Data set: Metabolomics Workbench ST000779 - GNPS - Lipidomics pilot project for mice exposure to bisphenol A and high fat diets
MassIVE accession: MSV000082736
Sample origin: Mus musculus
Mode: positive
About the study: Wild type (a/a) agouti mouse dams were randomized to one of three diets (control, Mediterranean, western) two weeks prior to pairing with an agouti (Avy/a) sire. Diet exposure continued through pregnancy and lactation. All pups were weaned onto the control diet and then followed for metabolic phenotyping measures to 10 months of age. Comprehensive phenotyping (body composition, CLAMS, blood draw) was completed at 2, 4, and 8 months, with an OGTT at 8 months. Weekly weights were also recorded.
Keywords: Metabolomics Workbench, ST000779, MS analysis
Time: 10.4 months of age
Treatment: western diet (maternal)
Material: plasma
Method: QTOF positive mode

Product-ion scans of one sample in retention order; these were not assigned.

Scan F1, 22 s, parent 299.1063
132.0651=6
140.0504=1
160.0603=50
166.0679=4
167.0794=1
187.0006=1
188.0780=1
241.1013=7
247.0944=4
255.1179=1
293.0980=27
299.1066=100

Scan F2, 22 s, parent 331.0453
181.0646=4
182.0422=4
195.0445=2
199.0749=3
207.0443=5
225.0549=16
239.0644=2
243.0651=9
251.0351=5
257.0759=6
269.0454=14
287.0547=39
305.0661=4
315.0813=88
331.0474=100

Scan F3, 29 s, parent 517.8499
202.9740=8
218.9432=79
234.9175=54
254.9735=16
284.8068=6
300.9460=60
316.9221=58
317.0927=12
319.0952=37
333.1686=11
333.2090=11
336.9795=22
337.0773=5
337.1024=100
337.1495=6
382.9500=20
383.0900=9
398.9283=24
443.9129=14
444.9126=9
459.8929=11
480.9292=44
481.0663=7
481.1485=13
481.1799=11
481.2109=18
481.2599=15
517.8557=19

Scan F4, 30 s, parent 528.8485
136.9390=16
176.8752=17
218.9426=38
234.9184=100
254.9753=15
300.9461=35
316.9199=44
319.0947=21
332.8962=69
333.1347=11
337.1075=67
337.1392=13
337.1974=13
382.9466=8
430.8721=11
430.9362=14
431.1467=7
443.9140=34
444.9158=16
446.9278=10
480.9284=27
481.0834=14
481.1392=9
481.1903=24
481.2170=10
481.2798=8
517.8433=38
528.8428=22

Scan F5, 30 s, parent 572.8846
136.9398=12
160.9021=7
176.8763=22
212.8416=16
218.9441=17
234.9169=49
294.8746=23
294.9300=42
300.9471=18
316.9221=23
319.0919=8
332.8951=54
337.1085=31
376.9326=18
392.9082=100
416.8812=10
430.8686=14
431.0305=12
444.9060=8
446.9119=13
474.8505=18
474.9077=19
480.9291=15
517.8445=9
528.8407=14
528.9094=29
529.1873=8
529.2457=12

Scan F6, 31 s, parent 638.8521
176.8750=75
218.9403=27
274.9086=32
294.9282=64
316.9203=97
318.9184=28
319.1113=40
340.8825=36
376.9337=100
392.9066=80
412.9616=25
414.8920=40
416.8902=25
454.8979=40
474.9122=39
496.8950=80
498.8219=29
540.9364=87
552.8803=44
556.9164=76
572.8918=27
579.2243=48
594.8795=65
596.7856=34
596.8347=40
596.9281=29
597.2309=42
597.2759=62

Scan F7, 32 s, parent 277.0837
112.8966=2
121.1046=2
157.0516=1
163.1032=1
187.1261=36
195.1413=2
210.0944=2
217.0173=2
260.2050=3
270.1106=66
270.1512=2
270.1796=6
270.2035=4
277.0841=100

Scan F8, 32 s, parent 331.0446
56.9679=4
165.0338=2
179.0495=3
181.0634=5
183.0448=3
187.1257=4
195.0415=3
199.0756=3
201.0522=2
207.0439=7
209.1996=4
213.0570=2
225.0539=22
232.9924=3
243.0660=11
251.0339=7
269.0469=18
270.1098=7
270.9490=27
277.0843=18
277.2164=2
281.1152=2
281.1396=3
281.1672=5
287.0554=47
296.2317=3
305.0659=6
331.0461=100

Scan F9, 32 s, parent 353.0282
145.0980=5
165.9797=5
197.1336=4
229.1596=4
258.0426=6
265.1706=7
269.1931=6
270.9484=46
275.1795=4
281.2047=4
293.1939=9
293.2269=4
302.0299=22
303.0341=15
309.0389=6
311.0121=5
311.1931=5
311.2017=7
329.2133=24
331.0499=5
346.0217=72
346.2219=4
347.0221=32
347.1371=11
347.1693=6
347.1925=7
347.2243=100
353.0287=73

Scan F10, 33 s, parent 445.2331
59.0639=55
355.2625=6
373.2721=3
425.1375=90
426.1396=100
426.2271=2
426.3205=2
445.2337=73

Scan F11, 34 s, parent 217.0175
74.9329=1
189.0881=2
200.1492=2
209.1162=15
209.2009=53
217.0181=100

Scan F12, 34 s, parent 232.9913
57.0748=2
146.8808=3
148.8905=2
151.1242=3
209.1213=6
209.2007=24
217.0187=100
217.1105=3
232.9923=63

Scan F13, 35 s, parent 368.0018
149.0229=23
158.9975=3
164.9579=4
173.0516=12
180.9524=3
183.0351=3
196.9196=3
201.0463=38
205.0878=3
217.0158=15
219.0559=27
232.9902=12
249.9749=7
261.1089=32
261.1720=5
264.9897=3
278.0056=17
278.9557=13
279.0929=100
279.1559=6
279.1950=5
279.2190=8
307.9807=6
321.9955=5
324.0066=9
333.2373=4
351.2451=3
368.0022=75

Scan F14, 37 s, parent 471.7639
281.1381=11
413.9044=3
415.2126=100
432.2394=3
460.1867=3
460.2683=90

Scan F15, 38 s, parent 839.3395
195.0363=100
425.1350=4
453.1691=17
609.2426=49

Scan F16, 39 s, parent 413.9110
100.1125=5
133.0632=12
149.0247=17
149.0601=7
195.0358=99
212.1388=8
237.0814=100
237.1084=9
248.0434=6
249.2189=9
253.1692=9
267.1248=2
277.2130=15
285.1287=2
294.9295=2
295.1214=32
295.1408=5
295.1730=21
295.2295=23
323.1984=10
341.1816=7
341.1984=15

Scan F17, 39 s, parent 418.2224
91.0576=3
119.0867=63
120.0884=53
121.0944=12
122.0957=4
135.0843=6
136.0852=11
137.0879=6
148.0694=2
195.0370=28
212.1465=4
237.0828=28
267.1185=10
277.2212=7
277.2311=3
280.1204=3
282.1354=3
284.1458=3
294.9339=5
295.1191=9
295.1730=5
295.2243=12
298.1346=5
309.2215=3
327.1613=2
341.1973=6
414.2150=78
418.2207=100

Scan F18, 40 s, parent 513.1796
99.0929=3
185.0110=5
233.0488=3
259.0648=3
379.1030=4
438.1949=100
453.1603=16
471.1696=8
476.1577=2
476.2792=22
513.1805=85

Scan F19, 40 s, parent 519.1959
185.0140=3
215.0470=2
235.0595=2
251.0573=4
259.0654=3
277.0764=5
337.0929=2
379.1044=4
437.1953=40
438.1963=54
453.1620=20
459.1780=3
471.1691=16
476.2793=14
513.1777=100
513.3001=4

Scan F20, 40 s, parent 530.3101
116.1082=3
245.0345=2
277.0734=2
341.1139=3
379.0988=5
379.1123=3
415.2080=2
437.1937=84
438.1986=47
453.1570=19
471.1694=15
476.2308=4
476.2720=8
513.1157=2
513.1794=100
513.2954=3
513.3537=4
519.1960=7
519.2749=3
519.3334=8
530.3083=20

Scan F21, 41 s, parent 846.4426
119.0862=4
281.1393=6
415.2121=100
432.2388=55
437.1943=7
846.4450=24

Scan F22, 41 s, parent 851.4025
415.2125=11
432.2388=3
437.1938=100
851.3990=29

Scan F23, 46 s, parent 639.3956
225.1963=21
281.1398=2
415.2131=18
514.1873=3
514.3172=100
639.4045=4

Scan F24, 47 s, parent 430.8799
116.9674=2
133.0640=4
175.0151=38
195.0358=39
227.0482=2
231.0795=6
237.0829=57
269.1856=2
275.0692=12
281.1393=2
297.1361=5
314.1248=3
331.1310=100
370.1836=5
387.1945=87
395.2928=8
413.3011=7

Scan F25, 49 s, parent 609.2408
116.9684=2
195.0363=100
415.2118=6
502.2810=16
609.2411=26

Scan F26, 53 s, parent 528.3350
100.1137=4
359.2027=2
415.2169=9
429.2253=6
443.2552=3
445.0224=4
446.0221=4
451.7528=3
453.1689=100
468.1440=3
471.2427=2
487.0283=3
488.2839=31
488.3616=6
511.3807=2
528.3345=45

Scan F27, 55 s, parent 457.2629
59.0634=7
161.1323=3
415.2116=38
455.1703=100
455.2584=6

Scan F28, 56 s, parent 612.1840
281.1407=2
415.2138=23
473.2695=5
514.1840=4
514.3167=100
514.3951=6
539.1038=7
565.1515=8
595.1627=45
612.1895=24

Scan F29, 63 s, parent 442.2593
100.1128=3
263.1284=18
313.2368=6
372.3123=100
397.2018=11
442.2599=8

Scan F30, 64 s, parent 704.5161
177.1111=5
263.1278=47
313.2397=5
341.3087=4
372.0547=3
372.3146=100
383.3383=3
397.2042=38
407.2651=2
425.3057=2
442.2253=3
442.2591=26
442.3060=4
442.3555=5
540.2979=3
547.3378=4
616.1744=2
619.2618=3
662.1820=2
687.4877=9
687.5275=2
704.5193=91

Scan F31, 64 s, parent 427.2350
59.0636=12
149.0225=3
195.0332=3
232.9910=3
285.1197=4
313.2397=2
419.1837=100
419.3121=5
427.2386=12

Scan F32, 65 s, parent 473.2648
59.0633=26
184.0737=30
285.2470=3
419.1838=6
450.2977=10
468.3102=100
473.2674=48

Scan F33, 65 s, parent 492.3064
184.0741=17
195.0341=3
285.2561=3
390.9778=4
419.1842=4
450.2925=6
450.3178=4
468.3098=100
468.3804=2
473.2640=78
473.3524=8
475.3046=3
492.3110=21

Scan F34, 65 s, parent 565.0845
184.0734=28
195.0358=26
268.9502=2
310.9976=5
329.0088=12
353.0450=4
371.0555=100
469.1136=2
494.3288=4
500.3183=10
518.3234=70
524.3173=6
525.1845=5
542.3245=90
565.0866=7

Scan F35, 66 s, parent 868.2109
498.1479=2
557.1659=18
566.3268=3
614.1619=15
616.1786=100
616.2893=3
674.1827=3
674.2160=5
808.1923=13
868.2138=27

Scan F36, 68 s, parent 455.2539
59.0638=40
264.1331=2
339.2534=4
398.2047=14
398.3275=100
455.2542=36

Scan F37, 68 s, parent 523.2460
195.0368=4
285.2395=5
339.2549=3
398.2043=13
398.3265=72
398.3474=7
431.2183=53
455.1665=9
455.2532=84
455.3120=4
490.2930=100
490.3334=5
490.3479=10
490.4000=2

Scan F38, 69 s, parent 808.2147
398.3263=6
431.2188=6
455.2578=8
490.2921=10
490.3271=2
523.3284=2
614.1823=87
616.1812=2
808.2109=100

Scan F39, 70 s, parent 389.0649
116.9686=12
195.0370=100
274.2760=4
371.0559=18
389.0670=4

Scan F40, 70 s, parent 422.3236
195.0368=100
371.0555=21
389.0683=5
422.3256=10

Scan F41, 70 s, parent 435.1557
195.0359=100
353.0448=5
371.0551=33
389.0631=9
389.0842=3
422.1862=5
422.2328=3
422.3258=34
422.3633=3
435.1597=45

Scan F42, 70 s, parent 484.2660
88.0770=10
89.0618=5
177.1145=2
185.1904=3
195.0359=100
263.1316=9
281.1950=4
327.2010=4
327.2102=7
371.0576=35
374.9338=2
389.0675=3
393.0081=3
397.2006=23
422.1763=3
422.2271=8
422.3260=44
423.3292=2
435.1169=5
435.1593=97
435.3503=2
467.3609=28
484.2676=8

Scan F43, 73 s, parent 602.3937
184.0739=35
523.2250=7
526.3322=2
544.3426=100
582.2982=24
602.3951=9

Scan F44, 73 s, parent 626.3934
184.0736=28
544.3419=38
547.2222=7
550.3335=3
568.3419=100
582.2942=6
602.3920=3
606.2977=32
626.3960=9

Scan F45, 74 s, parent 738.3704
184.0738=29
526.3311=3
544.3422=100
568.3428=21
606.2982=3
626.3325=2
738.3732=17

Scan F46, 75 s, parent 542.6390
86.0975=2
146.9816=27
184.0732=4
337.2749=29
359.2572=6
385.2757=75
457.2352=4
467.2769=2
483.2497=100
494.3251=5
512.3348=3
516.3038=9
525.1819=3
526.2976=63
540.6119=3

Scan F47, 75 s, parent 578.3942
146.9819=3
184.0728=47
361.2739=4
383.2572=7
502.3290=3
507.2494=39
520.3408=100
566.3237=69
578.3929=7

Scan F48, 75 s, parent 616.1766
184.0732=39
361.2747=2
502.3277=4
507.2478=11
520.3409=83
557.1616=15
566.3210=24
578.3904=5
616.1783=100

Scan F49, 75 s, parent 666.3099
184.0734=3
367.1931=5
498.1495=3
503.1853=3
507.2502=5
520.3385=29
550.2592=4
557.1652=18
566.3216=9
606.2865=13
616.1777=100
666.3079=44

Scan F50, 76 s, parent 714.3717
184.0730=29
367.1946=2
502.3298=3
520.3406=100
557.1620=3
606.2876=6
616.1768=19
666.3084=15
714.3699=18

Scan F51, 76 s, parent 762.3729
184.0732=36
502.3358=2
520.3414=84
550.3294=4
568.3412=100
616.1788=8
666.3130=6
714.3706=15
762.3694=17
